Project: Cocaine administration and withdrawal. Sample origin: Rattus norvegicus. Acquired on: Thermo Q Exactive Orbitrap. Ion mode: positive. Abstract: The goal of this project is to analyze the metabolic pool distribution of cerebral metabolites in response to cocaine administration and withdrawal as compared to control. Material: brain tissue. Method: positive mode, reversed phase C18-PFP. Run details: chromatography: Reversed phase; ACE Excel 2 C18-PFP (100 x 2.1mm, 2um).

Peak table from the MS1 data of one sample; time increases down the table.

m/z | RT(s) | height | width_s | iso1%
238.1 | 300 | 3.2e4 | 5 | -
482.1 | 300 | 2.5e4 | 5 | -
248.0 | 300 | 9.7e4 | 3 | -
231.2 | 300 | 5.5e4 | 8 | -
343.3 | 300 | 5.2e4 | 2 | -
338.2 | 300 | 5.0e4 | 2 | -
394.3 | 300 | 3.9e4 | 2 | -
452.1 | 300 | 3.4e4 | 4 | -
466.3 | 300 | 3.2e4 | 4 | -
250.1 | 301 | 5.7e4 | 3 | -
882.0 | 301 | 2.7e4 | 4 | -
304.1 | 301 | 6.1e4 | 2 | -
309.2 | 301 | 3.6e4 | 9 | -
326.5 | 302 | 1.0e5 | 3 | -
232.1 | 302 | 7.9e4 | 3 | -
215.2 | 302 | 6.0e4 | 4 | -
264.0 | 302 | 5.2e4 | 3 | -
237.2 | 302 | 4.2e4 | 22 | -
254.1 | 303 | 9.6e4 | 3 | -
299.3 | 303 | 8.7e4 | 3 | -
288.1 | 303 | 6.4e4 | 2 | -
258.1 | 303 | 5.3e4 | 3 | -
221.2 | 303 | 5.2e4 | 4 | -
337.2 | 303 | 3.8e4 | 2 | -
321.1 | 303 | 2.6e4 | 9 | -
532.1 | 303 | 2.6e4 | 6 | -
294.1 | 303 | 1.1e5 | 2 | -
305.3 | 303 | 8.8e4 | 2 | -
332.2 | 303 | 6.7e4 | 4 | -
287.1 | 303 | 3.2e4 | 17 | -
113.2 | 303 | 2.9e4 | 17 | -
598.9 | 304 | 4.4e4 | 4 | 61
282.3 | 304 | 3.5e4 | 12 | -
448.1 | 304 | 3.0e4 | 4 | -
485.2 | 304 | 2.8e4 | 11 | -
271.2 | 304 | 9.0e4 | 2 | -
447.0 | 304 | 5.8e4 | 2 | -
595.0 | 304 | 2.8e4 | 3 | -
563.3 | 304 | 2.7e4 | 4 | -
295.1 | 304 | 4.9e4 | 6 | -
